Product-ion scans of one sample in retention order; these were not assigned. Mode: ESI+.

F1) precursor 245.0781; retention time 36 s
245.0777:100 180.9778:16 158.9645:14 108.9488:20 90.9766:77

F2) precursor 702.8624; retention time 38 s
430.9134:6 362.9260:20 294.9384:5 226.9513:100 158.9639:49 90.9765:38

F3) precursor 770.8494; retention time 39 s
430.9134:10 362.9261:22 294.9387:5 226.9514:100 158.9640:50 90.9765:37

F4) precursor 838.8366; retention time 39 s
430.9135:22 362.9261:28 294.9385:6 226.9513:100 158.9640:47 90.9765:27

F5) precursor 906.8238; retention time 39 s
430.9133:21 362.9264:26 226.9514:100 158.9640:41 90.9765:27

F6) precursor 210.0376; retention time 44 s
205.0324:13 187.0217:100 169.0111:19 163.9761:7 145.9913:4 120.9807:11 102.9702:22 84.9597:89

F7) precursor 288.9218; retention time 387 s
271.1334:4 220.9346:33 90.9766:100

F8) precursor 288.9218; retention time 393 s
271.1693:4 220.9345:31 90.9766:100

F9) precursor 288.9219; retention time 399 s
271.1695:6 220.9346:31 159.0804:7 147.0808:4 131.0854:5 112.9997:10 90.9766:100

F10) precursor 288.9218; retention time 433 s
271.1706:8 271.1330:4 247.1808:12 243.1748:5 229.1720:12 220.9344:32 219.1127:13 175.0013:5 145.1013:5 90.9766:100

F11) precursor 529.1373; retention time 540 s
425.0570:5 392.8838:11 348.0769:7 325.0596:65 324.8928:20 307.0489:100 278.1674:5 269.0336:56 251.0230:29 243.0544:16 225.0435:34 197.0119:5 101.0958:5 84.9598:6

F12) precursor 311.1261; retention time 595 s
311.1245:100 237.1096:11 209.1168:6 179.0675:5 142.9384:85 123.0418:7

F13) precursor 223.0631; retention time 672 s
223.0629:22 177.1134:4 177.0542:20 164.0814:8 149.0232:100

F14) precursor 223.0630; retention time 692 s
223.0639:43 205.1227:4 177.1136:5 177.0547:26 164.0816:18 149.0233:100 122.0711:4

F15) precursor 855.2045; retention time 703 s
855.2051:100 362.0284:6 361.0282:7 358.0669:8 357.0687:11 348.1791:8 301.0588:11 154.0847:5 91.0574:26

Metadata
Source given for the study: environmental samples
MS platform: Q Exactive
Material: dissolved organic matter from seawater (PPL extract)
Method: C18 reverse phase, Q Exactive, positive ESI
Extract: solid phase extraction (PPL), methanol
Study: Lab ETNP 2017 and 2018
MassIVE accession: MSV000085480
